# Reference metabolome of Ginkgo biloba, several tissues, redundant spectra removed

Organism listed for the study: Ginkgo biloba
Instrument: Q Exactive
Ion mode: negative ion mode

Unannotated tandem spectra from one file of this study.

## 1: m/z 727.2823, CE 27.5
99.0801 | 141,
127.0752 | 148,
129.0545 | 467,
145.0858 | 24,
171.0649 | 31,
189.0760 | 999,
281.1397 | 32,
306.0768 | 35

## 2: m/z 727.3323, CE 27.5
59.0124 | 182,
71.0124 | 62,
78.9576 | 195,
89.0229 | 101,
96.9589 | 96,
101.0231 | 103,
145.0285 | 64,
209.1181 | 70,
293.2124 | 999,
397.1353 | 355,
415.1476 | 309,
477.1010 | 79,
691.3537 | 178,
727.3315 | 553

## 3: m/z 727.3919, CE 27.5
59.0124 | 111,
96.9591 | 54,
169.1223 | 999,
171.1016 | 229,
183.0115 | 278,
235.0834 | 60,
249.1859 | 734,
253.0943 | 74,
277.2152 | 39,
311.1688 | 943,
405.2127 | 75,
681.3860 | 219,
699.3955 | 216,
727.3932 | 86

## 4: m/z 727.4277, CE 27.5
59.0124 | 200,
78.9575 | 26,
171.1017 | 797,
235.0818 | 29,
253.0923 | 68,
277.2174 | 999,
339.2000 | 35

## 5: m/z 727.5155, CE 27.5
78.9577 | 152,
130.0859 | 378,
140.0707 | 87,
152.9947 | 130,
168.1131 | 375,
186.1239 | 114,
199.1815 | 101,
434.3751 | 434,
452.3858 | 355,
482.3971 | 236,
489.3076 | 78,
691.5382 | 999,
692.5452 | 78,
727.5079 | 202

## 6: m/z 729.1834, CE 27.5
83.0124 | 166,
89.0230 | 160,
109.0281 | 204,
123.0440 | 162,
125.0231 | 883,
137.0233 | 318,
147.0441 | 180,
149.0233 | 153,
177.0185 | 999,
261.0768 | 799,
289.0720 | 780,
407.0772 | 151,
543.1304 | 325,
561.1415 | 267

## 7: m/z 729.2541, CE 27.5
59.0124 | 166,
121.0282 | 125,
149.0238 | 84,
150.0312 | 105,
151.0385 | 119,
179.0341 | 362,
193.0507 | 81,
267.0668 | 105,
281.0820 | 124,
314.0807 | 83,
477.2134 | 156,
489.1932 | 157,
519.2038 | 999,
729.2542 | 351

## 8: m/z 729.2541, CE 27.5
59.0124 | 166,
121.0282 | 125,
149.0238 | 84,
150.0312 | 105,
151.0385 | 119,
179.0341 | 362,
193.0507 | 81,
267.0668 | 105,
281.0820 | 124,
314.0807 | 83,
477.2134 | 156,
489.1932 | 157,
519.2038 | 999,
729.2542 | 351

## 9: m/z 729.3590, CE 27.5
119.0490 | 26,
121.0281 | 40,
122.8929 | 51,
214.9561 | 64,
273.2230 | 81,
365.1340 | 345,
383.1450 | 378,
409.1241 | 999,
410.1277 | 25,
693.3782 | 94

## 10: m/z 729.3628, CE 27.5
59.0125 | 916,
61.9869 | 208,
78.9577 | 193,
145.0283 | 193,
152.9944 | 176,
183.0112 | 244,
225.1130 | 736,
249.1867 | 489,
277.2180 | 211,
461.2023 | 386,
547.7195 | 215,
693.3826 | 316,
729.3666 | 999

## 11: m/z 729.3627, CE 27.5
59.0124 | 999,
78.9576 | 52,
141.1277 | 39,
152.9954 | 48,
197.0810 | 62,
267.1975 | 44,
277.2177 | 331,
285.2078 | 87,
289.2174 | 330,
327.2179 | 87,
333.2065 | 349,
395.2443 | 47,
693.3871 | 75,
729.3657 | 202

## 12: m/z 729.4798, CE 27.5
59.0124 | 999,
267.1970 | 55,
285.2076 | 30,
327.2177 | 21,
595.4222 | 123

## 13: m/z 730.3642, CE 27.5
74.0055 | 130,
115.0863 | 101,
165.1023 | 109,
182.1290 | 123,
200.1397 | 167,
226.1192 | 171,
268.2033 | 103,
281.1983 | 150,
325.1880 | 118,
368.2302 | 392,
577.3724 | 999,
609.3444 | 542,
611.3605 | 210,
730.3642 | 459

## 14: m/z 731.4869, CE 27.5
78.9575 | 53,
119.0488 | 81,
121.0282 | 64,
133.0648 | 39,
152.9951 | 74,
205.1594 | 49,
233.1548 | 46,
273.2225 | 999,
274.2273 | 47,
317.2121 | 975,
345.2804 | 241,
347.2956 | 458,
391.2860 | 514,
731.4884 | 289

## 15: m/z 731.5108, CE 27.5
59.0124 | 120,
78.9575 | 51,
117.0333 | 257,
119.0490 | 312,
121.0283 | 78,
145.0283 | 487,
152.9945 | 60,
163.0390 | 122,
269.2138 | 91,
389.2708 | 91,
419.2804 | 136,
671.4896 | 164,
689.4987 | 54,
731.5112 | 999

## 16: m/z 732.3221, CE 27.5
61.9868 | 27,
78.9576 | 999,
96.9585 | 44,
96.9682 | 204,
113.0231 | 30,
241.0118 | 278,
259.0218 | 33,
435.0539 | 74,
556.2903 | 62,
732.3222 | 659

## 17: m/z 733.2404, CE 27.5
96.9587 | 999,
148.0393 | 65,
150.0547 | 36,
161.0471 | 134,
175.0503 | 121,
202.0872 | 26,
203.0452 | 33,
232.0853 | 25,
233.0927 | 71,
244.0981 | 161,
468.1779 | 183,
472.2086 | 27,
605.2623 | 58,
635.2731 | 137

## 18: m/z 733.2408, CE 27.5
96.9587 | 999,
148.0394 | 66,
150.0550 | 41,
161.0472 | 129,
175.0504 | 125,
203.0453 | 39,
232.0853 | 32,
233.0929 | 71,
244.0982 | 185,
305.1146 | 36,
468.1778 | 212,
472.2097 | 30,
605.2626 | 76,
635.2729 | 164

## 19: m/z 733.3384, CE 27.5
86.0119 | 98,
91.0976 | 106,
111.9508 | 94,
166.0982 | 121,
189.9378 | 105,
199.0006 | 105,
247.0975 | 108,
436.1768 | 149,
733.3406 | 999

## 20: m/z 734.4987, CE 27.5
59.0124 | 293,
71.0124 | 125,
89.0230 | 235,
101.0231 | 102,
113.0230 | 126,
119.0334 | 86,
179.0546 | 60,
201.8994 | 52,
211.2060 | 56,
256.0892 | 48,
518.4586 | 124,
536.4714 | 94,
698.5213 | 999,
734.4999 | 203

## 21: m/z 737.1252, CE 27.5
96.9587 | 999,
330.0380 | 22,
639.1572 | 38

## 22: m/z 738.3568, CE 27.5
59.0124 | 23,
61.9869 | 999,
89.0230 | 24,
278.2202 | 23,
399.1405 | 22

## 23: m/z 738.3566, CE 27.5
59.0124 | 20,
61.9869 | 999,
278.2206 | 20,
399.1404 | 22

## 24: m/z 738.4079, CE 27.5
181.1224 | 60,
217.1593 | 356,
227.0351 | 68,
245.1545 | 400,
255.0297 | 114,
263.1656 | 60,
284.0323 | 123,
289.1446 | 79,
330.2650 | 255,
333.1347 | 275,
351.1451 | 999,
379.1398 | 80,
407.1353 | 408,
593.1511 | 56

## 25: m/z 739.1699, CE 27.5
72.9917 | 134,
96.9586 | 83,
149.0597 | 608,
177.0548 | 640,
187.0390 | 120,
193.0492 | 85,
215.0350 | 90,
243.0299 | 236,
269.0266 | 171,
287.0197 | 899,
313.0168 | 139,
331.2501 | 224,
351.1450 | 418,
739.1710 | 999

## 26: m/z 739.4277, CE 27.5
59.0124 | 147,
71.0123 | 21,
78.9576 | 39,
152.9948 | 24,
183.1380 | 54,
211.1334 | 999,
249.1859 | 445,
253.0929 | 65,
429.2097 | 26,
447.2238 | 88,
739.4189 | 33

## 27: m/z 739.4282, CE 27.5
59.0124 | 145,
78.9575 | 46,
89.0232 | 20,
101.0230 | 20,
145.0287 | 22,
152.9944 | 28,
155.1070 | 35,
183.1019 | 660,
235.0816 | 58,
253.0930 | 81,
277.2173 | 999,
278.2211 | 20,
419.1948 | 23,
739.4186 | 26

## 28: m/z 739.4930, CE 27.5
106.0411 | 28,
107.0489 | 22,
119.0490 | 153,
121.0283 | 81,
133.0647 | 54,
301.2537 | 999,
327.2695 | 825,
345.2010 | 25,
345.2440 | 680,
371.2594 | 701,
739.4933 | 441

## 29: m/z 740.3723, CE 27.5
59.0124 | 22,
61.9869 | 999,
227.0349 | 43,
228.0376 | 20,
255.0296 | 70,
256.0337 | 47,
279.2325 | 26,
280.2371 | 26,
284.0325 | 103,
285.0373 | 82,
399.1413 | 28,
594.1560 | 40

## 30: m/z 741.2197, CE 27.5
59.0124 | 94,
93.0331 | 98,
107.0489 | 46,
121.0282 | 194,
123.0439 | 91,
149.0233 | 125,
150.0313 | 61,
151.0390 | 107,
165.0184 | 47,
177.0185 | 44,
179.0341 | 999,
209.0450 | 187,
531.1666 | 191,
741.2195 | 125

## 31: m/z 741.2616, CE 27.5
59.0124 | 47,
122.0360 | 20,
136.0154 | 412,
151.0389 | 864,
161.0445 | 41,
342.1107 | 49,
357.1345 | 999,
358.1378 | 32,
519.1872 | 101

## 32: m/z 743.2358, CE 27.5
59.0122 | 108,
93.0334 | 166,
109.0280 | 108,
121.0283 | 279,
123.0439 | 160,
149.0236 | 149,
151.0388 | 186,
177.0183 | 136,
179.0341 | 714,
308.0687 | 164,
323.0925 | 258,
503.1707 | 147,
533.1837 | 999,
743.2352 | 812

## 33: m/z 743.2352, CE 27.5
59.0124 | 126,
93.0331 | 153,
121.0282 | 216,
123.0438 | 119,
149.0230 | 157,
151.0393 | 158,
177.0184 | 102,
179.0341 | 684,
297.0760 | 116,
308.0696 | 113,
312.0998 | 95,
323.0930 | 219,
533.1834 | 999,
743.2349 | 805

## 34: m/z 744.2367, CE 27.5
61.9869 | 999,
136.0154 | 24,
151.0390 | 43,
357.1358 | 20,
358.1380 | 29,
359.1402 | 25

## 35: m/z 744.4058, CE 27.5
107.0489 | 61,
119.0489 | 85,
218.9745 | 34,
281.0271 | 45,
299.0371 | 38,
299.2379 | 47,
312.0096 | 44,
325.0172 | 78,
339.0327 | 33,
343.9988 | 42,
475.2308 | 58,
493.2413 | 82,
519.2203 | 79,
744.4067 | 999

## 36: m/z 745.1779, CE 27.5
83.0124 | 111,
125.0231 | 999,
137.0232 | 300,
139.0388 | 125,
165.0184 | 129,
167.0340 | 148,
177.0185 | 703,
179.0342 | 105,
255.0297 | 103,
261.0769 | 569,
305.0669 | 741,
423.0730 | 155,
559.1251 | 527,
577.1367 | 166

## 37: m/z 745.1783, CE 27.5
83.0124 | 124,
109.0281 | 120,
125.0231 | 999,
137.0232 | 309,
139.0388 | 130,
165.0183 | 133,
167.0341 | 137,
177.0184 | 741,
179.0341 | 116,
261.0768 | 539,
305.0668 | 663,
423.0725 | 114,
559.1248 | 454,
577.1360 | 136

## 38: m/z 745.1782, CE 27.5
125.0231 | 999,
137.0233 | 317,
139.0390 | 149,
149.0233 | 106,
165.0185 | 114,
167.0341 | 178,
177.0185 | 814,
179.0342 | 118,
261.0770 | 335,
305.0668 | 694,
423.0745 | 129,
559.1252 | 541,
577.1351 | 169,
745.1743 | 145

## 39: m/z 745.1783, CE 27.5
109.0282 | 127,
125.0232 | 994,
137.0233 | 269,
139.0389 | 134,
149.0233 | 129,
165.0184 | 119,
167.0341 | 151,
177.0185 | 999,
179.0341 | 109,
305.0669 | 420,
423.0719 | 147,
441.1195 | 310,
559.1249 | 751,
577.1365 | 102

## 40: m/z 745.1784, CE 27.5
109.0283 | 125,
125.0232 | 999,
137.0232 | 317,
165.0181 | 164,
167.0339 | 166,
177.0186 | 771,
179.0346 | 141,
219.0658 | 117,
261.0772 | 288,
305.0669 | 657,
423.0728 | 122,
559.1248 | 587,
577.1346 | 169,
745.1744 | 132

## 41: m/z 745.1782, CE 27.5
109.0282 | 132,
125.0231 | 999,
137.0232 | 296,
139.0389 | 137,
149.0233 | 125,
165.0184 | 113,
167.0341 | 152,
177.0185 | 988,
179.0341 | 102,
305.0668 | 420,
423.0719 | 137,
441.1194 | 308,
559.1248 | 717,
577.1358 | 110

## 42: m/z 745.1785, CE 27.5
83.0124 | 137,
109.0282 | 117,
125.0231 | 999,
137.0232 | 319,
139.0389 | 138,
165.0183 | 140,
167.0340 | 140,
177.0185 | 711,
179.0341 | 121,
261.0768 | 570,
305.0668 | 728,
423.0729 | 118,
559.1249 | 448,
577.1348 | 148

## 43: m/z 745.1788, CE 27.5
125.0231 | 999,
137.0232 | 262,
139.0388 | 127,
165.0181 | 143,
167.0338 | 137,
177.0185 | 142,
179.0342 | 131,
189.0183 | 231,
255.0300 | 206,
297.0399 | 128,
305.0669 | 747,
313.0721 | 798,
423.0723 | 776,
441.0834 | 125

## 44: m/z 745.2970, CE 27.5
78.9576 | 37,
96.9587 | 999

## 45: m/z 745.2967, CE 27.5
78.9576 | 32,
96.9587 | 999

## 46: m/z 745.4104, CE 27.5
87.0549 | 71,
115.0863 | 82,
129.1021 | 67,
140.0704 | 75,
165.1024 | 102,
182.1290 | 75,
197.1654 | 84,
200.1398 | 154,
281.1983 | 169,
299.2091 | 75,
368.2304 | 365,
577.3725 | 956,
611.3601 | 999,
745.4086 | 95

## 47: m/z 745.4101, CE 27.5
87.0550 | 86,
115.0863 | 75,
155.1182 | 68,
165.1025 | 113,
182.1290 | 91,
197.1653 | 83,
200.1400 | 173,
268.2032 | 92,
281.1983 | 162,
299.2080 | 103,
368.2306 | 405,
577.3727 | 999,
611.3603 | 999,
745.4141 | 96

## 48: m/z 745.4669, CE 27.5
119.0490 | 47,
121.0281 | 37,
245.1909 | 27,
259.2065 | 79,
287.2382 | 214,
299.2381 | 164,
315.2328 | 101,
317.2487 | 565,
361.2388 | 999,
745.4680 | 154

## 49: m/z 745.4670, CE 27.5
106.0411 | 21,
119.0489 | 28,
121.0283 | 47,
299.2383 | 27,
317.2486 | 999,
361.2388 | 892,
745.4664 | 26

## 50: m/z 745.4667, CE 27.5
119.0488 | 42,
121.0281 | 25,
203.1434 | 126,
219.1386 | 276,
299.2380 | 427,
315.2330 | 42,
317.2486 | 171,
361.2386 | 999,
362.2416 | 38,
745.4666 | 100

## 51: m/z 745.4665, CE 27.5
106.0409 | 20,
119.0489 | 54,
121.0282 | 36,
231.1751 | 362,
247.1702 | 60,
299.2380 | 420,
315.2327 | 30,
317.2486 | 147,
361.2386 | 999,
362.2421 | 28,
745.4665 | 95

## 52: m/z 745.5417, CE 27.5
132.8761 | 38,
144.9422 | 33,
188.8420 | 39,
225.0916 | 43,
355.9438 | 39,
447.3250 | 108,
468.0771 | 43,
655.5505 | 77,
657.5620 | 596,
658.5663 | 55,
745.5433 | 999

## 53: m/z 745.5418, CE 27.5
121.0282 | 96,
196.0525 | 30,
225.0915 | 40,
329.2852 | 42,
345.2800 | 24,
446.2817 | 27,
447.3266 | 83,
655.5443 | 27,
657.5622 | 628,
658.5663 | 33,
683.5420 | 28,
701.5536 | 55,
727.5311 | 83,
745.5419 | 999

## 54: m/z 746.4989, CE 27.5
59.0123 | 268,
71.0123 | 135,
89.0228 | 124,
101.0231 | 138,
119.0335 | 97,
179.0552 | 81,
189.0023 | 77,
303.3257 | 79,
461.9667 | 102,
530.4612 | 217,
548.4753 | 101,
563.6541 | 90,
710.5245 | 999,
746.4973 | 275

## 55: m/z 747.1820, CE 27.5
79.9559 | 49,
80.9637 | 21,
96.9587 | 999,
241.0022 | 243,
747.1821 | 382

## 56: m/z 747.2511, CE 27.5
109.0645 | 151,
121.0646 | 69,
151.0025 | 109,
178.9980 | 54,
183.0654 | 740,
199.0604 | 50,
237.1491 | 70,
255.0299 | 167,
271.0250 | 366,
299.0203 | 141,
299.1501 | 999,
300.0275 | 601,
301.0353 | 423,
447.0935 | 903

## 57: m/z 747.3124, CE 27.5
78.9577 | 30,
96.9587 | 999

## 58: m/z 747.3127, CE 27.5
78.9576 | 27,
96.9587 | 999

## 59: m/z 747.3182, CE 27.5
78.9575 | 84,
202.0627 | 63,
217.1233 | 168,
245.0817 | 89,
245.1180 | 672,
281.2488 | 70,
389.1401 | 68,
391.1913 | 204,
417.1354 | 73,
429.2074 | 166,
489.1905 | 194,
491.2088 | 364,
501.1920 | 267,
747.3191 | 999

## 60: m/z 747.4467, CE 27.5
78.9576 | 288,
96.0616 | 89,
110.0879 | 74,
152.9954 | 168,
183.0116 | 109,
196.1797 | 82,
231.1746 | 120,
293.1611 | 80,
315.2338 | 264,
339.2003 | 999,
359.2249 | 202,
387.2552 | 190,
610.6049 | 91,
720.4126 | 93

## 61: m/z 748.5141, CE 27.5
59.0124 | 270,
71.0124 | 140,
85.0280 | 35,
89.0229 | 217,
101.0230 | 136,
113.0232 | 69,
119.0336 | 148,
179.0555 | 67,
225.2220 | 65,
532.4730 | 148,
550.4842 | 69,
712.5375 | 999,
713.5365 | 80,
748.5128 | 221

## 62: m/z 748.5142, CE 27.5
59.0124 | 221,
71.0124 | 130,
89.0229 | 200,
101.0231 | 91,
113.0231 | 74,
119.0339 | 78,
179.0554 | 85,
255.2332 | 80,
256.2359 | 50,
278.2490 | 40,
532.4741 | 162,
550.4846 | 74,
712.5373 | 999,
748.5141 | 341

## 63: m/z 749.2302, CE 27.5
72.9917 | 34,
109.0645 | 39,
121.0283 | 35,
163.1118 | 999,
164.1153 | 31,
165.1275 | 47,
193.1226 | 96,
237.1129 | 41,
251.0923 | 141,
325.0931 | 176

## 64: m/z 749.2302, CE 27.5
72.9917 | 175,
109.0645 | 20,
121.0283 | 37,
135.1167 | 76,
163.1119 | 469,
165.1273 | 34,
175.1121 | 39,
191.1071 | 29,
193.1226 | 73,
207.1021 | 21,
325.0930 | 999,
326.0965 | 24

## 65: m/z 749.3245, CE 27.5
59.0123 | 22,
96.9587 | 22,
119.0489 | 855,
129.0908 | 73,
163.0391 | 999,
193.0497 | 20,
261.1708 | 170,
325.0931 | 205,
423.2239 | 259

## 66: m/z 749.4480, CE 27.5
59.0124 | 32,
111.0802 | 175,
137.0960 | 38,
149.0960 | 49,
167.1068 | 26,
219.1750 | 87,
249.1859 | 47,
263.1653 | 999,
264.1696 | 27

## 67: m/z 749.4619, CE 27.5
78.9578 | 165,
119.0495 | 196,
257.1905 | 270,
317.2455 | 239,
318.2528 | 153,
325.2546 | 271,
328.3577 | 142,
352.8048 | 120,
361.2351 | 231,
362.2422 | 194,
386.2430 | 201,
387.2545 | 999,
650.7876 | 149,
749.4556 | 203

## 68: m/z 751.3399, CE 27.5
59.0124 | 999,
71.0124 | 116,
73.0281 | 133,
83.0124 | 41,
85.0280 | 24,
89.0230 | 103,
101.0231 | 183,
113.0231 | 70,
119.0338 | 49,
149.0444 | 32,
161.0444 | 66,
331.1756 | 22

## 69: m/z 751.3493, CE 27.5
123.0437 | 40,
217.1233 | 20,
245.1182 | 53,
291.0659 | 38,
316.0734 | 20,
319.0612 | 22,
321.0777 | 28,
389.1402 | 25,
403.1161 | 27,
487.2135 | 25,
493.2227 | 29,
505.2189 | 22,
733.3318 | 35,
751.3496 | 999

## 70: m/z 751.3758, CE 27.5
72.9917 | 36,
75.0073 | 999,
277.2172 | 36,
397.1353 | 75,
415.1449 | 27

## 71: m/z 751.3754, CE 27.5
72.9917 | 24,
75.0073 | 999,
277.2172 | 40,
397.1359 | 72,
415.1457 | 29

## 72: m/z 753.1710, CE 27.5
72.9917 | 55,
96.9587 | 138,
108.0203 | 281,
122.9745 | 30,
123.0439 | 160,
152.0104 | 692,
163.1120 | 55,
164.1153 | 32,
167.0340 | 999,
259.0280 | 74,
335.1503 | 70,
353.1607 | 142,
427.0706 | 481,
427.1569 | 78

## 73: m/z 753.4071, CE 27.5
59.0124 | 97,
99.0074 | 135,
123.0439 | 33,
135.0803 | 65,
153.0909 | 169,
179.0705 | 44,
197.0811 | 353,
215.0922 | 35,
235.0822 | 41,
253.0922 | 45,
277.2173 | 999,
415.1614 | 40,
433.1704 | 51,
693.3863 | 212

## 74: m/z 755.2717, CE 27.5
59.0124 | 93,
121.0283 | 27,
134.0363 | 37,
135.0438 | 18,
136.0156 | 57,
137.0235 | 29,
149.0596 | 18,
151.0390 | 58,
190.0628 | 16,
461.1241 | 19,
475.1391 | 29,
665.2336 | 19,
695.2492 | 47,
755.2715 | 999

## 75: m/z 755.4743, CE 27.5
59.0123 | 50,
71.0124 | 49,
85.0280 | 171,
87.0073 | 190,
115.0024 | 142,
129.0184 | 26,
157.0134 | 194,
175.0239 | 79,
255.2329 | 522,
297.2230 | 40,
300.0265 | 37,
301.2544 | 33,
341.2124 | 88,
413.2549 | 999

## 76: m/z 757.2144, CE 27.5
59.0125 | 93,
93.0332 | 96,
121.0283 | 197,
123.0440 | 100,
149.0232 | 132,
150.0312 | 58,
151.0390 | 129,
179.0341 | 591,
279.0658 | 60,
307.0612 | 92,
322.0847 | 233,
337.1086 | 361,
547.1615 | 999,
725.2623 | 82

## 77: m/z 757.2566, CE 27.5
99.0802 | 113,
101.0593 | 120,
107.0489 | 112,
118.0413 | 40,
125.0229 | 47,
135.0439 | 147,
136.0517 | 95,
167.0342 | 24,
175.1117 | 149,
177.0186 | 30,
191.1072 | 36,
193.1226 | 597,
307.0825 | 34,
325.0930 | 999

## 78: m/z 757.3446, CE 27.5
69.0331 | 48,
72.9917 | 165,
97.0281 | 83,
113.0231 | 506,
125.0231 | 526,
141.0183 | 49,
232.1100 | 32,
261.1493 | 46,
315.1974 | 40,
333.2073 | 174,
349.1293 | 40,
367.1400 | 999,
395.1349 | 121,
423.1302 | 391

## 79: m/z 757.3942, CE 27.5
59.0125 | 434,
78.9577 | 999,
108.1456 | 145,
113.9314 | 128,
114.9720 | 141,
142.0581 | 141,
152.9951 | 659,
196.8939 | 162,
225.1142 | 178,
276.7962 | 176,
277.2167 | 340,
339.2014 | 796,
486.4608 | 177

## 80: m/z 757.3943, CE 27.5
59.0124 | 159,
61.9869 | 123,
78.9575 | 999,
119.0488 | 142,
145.0286 | 120,
152.9950 | 505,
272.1014 | 109,
277.2158 | 220,
311.2231 | 154,
339.1995 | 195,
341.1902 | 107,
359.2225 | 142,
447.2188 | 116,
458.8064 | 128

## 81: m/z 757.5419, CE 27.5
106.0408 | 32,
107.0488 | 151,
119.0488 | 66,
121.0282 | 116,
315.2343 | 25,
315.2696 | 434,
353.2419 | 26,
353.2854 | 424,
359.2589 | 387,
397.2749 | 999,
398.2778 | 24

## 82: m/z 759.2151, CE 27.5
99.0801 | 25,
111.0437 | 27,
179.1433 | 409,
267.1244 | 59,
271.0251 | 33,
300.0272 | 68,
301.0357 | 36,
311.1139 | 999,
447.0938 | 96

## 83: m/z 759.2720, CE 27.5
59.0124 | 703,
71.0124 | 616,
89.0229 | 999,
101.0230 | 285,
113.0231 | 267,
119.0337 | 246,
125.0231 | 493,
177.0185 | 220,
179.0558 | 888,
180.0420 | 228,
195.0655 | 399,
305.0661 | 220,
323.0983 | 412,
537.1972 | 502

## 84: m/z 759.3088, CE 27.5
59.0124 | 59,
71.0124 | 107,
73.0281 | 91,
85.0280 | 53,
89.0231 | 35,
101.0231 | 109,
113.0229 | 65,
125.0234 | 51,
125.0595 | 86,
159.0290 | 132,
161.0446 | 63,
183.1019 | 999,
283.1194 | 59,
415.1613 | 488

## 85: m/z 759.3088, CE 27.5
59.0124 | 59,
71.0124 | 107,
73.0281 | 91,
85.0280 | 53,
89.0231 | 35,
101.0231 | 109,
113.0229 | 65,
125.0234 | 51,
125.0595 | 86,
159.0290 | 132,
161.0446 | 63,
183.1019 | 999,
283.1194 | 59,
415.1613 | 488

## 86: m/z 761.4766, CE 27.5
106.0410 | 31,
107.0489 | 23,
119.0489 | 162,
121.0281 | 47,
133.0646 | 45,
323.2380 | 41,
325.2538 | 561,
326.2575 | 22,
369.2437 | 999,
370.2465 | 45,
761.4769 | 196

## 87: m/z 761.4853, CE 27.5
59.0125 | 62,
71.0126 | 31,
89.0233 | 37,
101.0235 | 31,
113.0231 | 21,
195.1382 | 88,
223.1339 | 60,
235.0833 | 24,
249.1860 | 963,
253.0932 | 171,
256.1317 | 22,
275.2021 | 142,
277.2181 | 21,
293.2124 | 999

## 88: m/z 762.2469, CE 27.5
61.9869 | 999,
179.0704 | 25

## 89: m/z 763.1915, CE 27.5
78.9576 | 554,
96.9589 | 251,
96.9682 | 999,
259.0230 | 32,
665.2162 | 44,
763.1926 | 79

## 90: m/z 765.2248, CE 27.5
72.9916 | 76,
109.0645 | 34,
113.0230 | 36,
121.0283 | 45,
125.0231 | 98,
163.1118 | 999,
164.1156 | 21,
165.1275 | 44,
193.1227 | 74,
237.1130 | 35,
251.0924 | 154,
325.0929 | 203,
383.1350 | 139,
439.1246 | 60

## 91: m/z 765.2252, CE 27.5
72.9916 | 31,
109.0645 | 36,
121.0283 | 43,
163.1118 | 999,
164.1148 | 22,
165.1275 | 35,
193.1227 | 80,
207.1019 | 22,
237.1128 | 46,
251.0925 | 139,
325.0930 | 209
